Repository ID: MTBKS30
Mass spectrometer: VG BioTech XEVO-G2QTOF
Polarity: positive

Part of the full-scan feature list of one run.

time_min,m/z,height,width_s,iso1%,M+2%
3.66,479.178,2.8e2,2,-,-
3.66,455.134,2.0e2,3,-,-
3.66,223.135,1.8e2,7,-,-
3.66,623.243,1.6e2,11,-,-
3.66,852.281,1.4e2,7,-,-
3.67,128.950,2.6e2,3,-,-
3.67,493.588,2.6e2,4,-,-
3.67,155.104,2.1e2,6,-,-
3.67,835.296,1.7e2,2,-,-
3.67,443.299,3.9e2,3,-,-
3.67,449.119,3.4e2,4,-,-
3.67,201.148,1.6e2,5,-,-
3.67,153.127,1.5e2,3,-,-
3.67,936.229,1.2e2,6,-,-
3.68,130.969,3.5e2,3,-,-
3.68,369.128,3.4e2,5,-,-
3.68,563.190,3.3e2,6,-,-
3.68,625.173,2.3e2,3,-,-
3.68,183.138,2.1e2,7,-,-
3.68,148.058,1.4e2,7,-,-
3.68,171.139,1.2e2,6,-,-
3.69,734.325,3.0e2,5,-,-
3.69,370.119,2.5e2,2,-,-
3.69,167.108,1.7e2,5,-,-
3.69,307.124,1.6e2,4,-,-
3.69,871.216,1.5e2,6,42,-
3.69,219.140,1.5e2,5,-,-
3.70,186.956,2.3e2,31,-,-
3.70,434.196,1.9e2,4,-,-
3.70,181.120,1.7e2,7,-,-
3.71,219.150,4.2e2,5,-,-
3.71,625.155,3.4e2,4,-,-
3.74,519.205,2.3e2,4,-,-
3.75,549.177,3.4e2,10,49,-
3.75,920.245,2.9e2,5,-,-
3.75,401.168,1.6e2,5,-,-
3.75,934.303,1.4e2,5,-,-
3.75,375.061,1.2e2,6,-,-
3.76,164.043,2.1e2,5,-,-
3.76,535.177,2.1e2,11,-,-
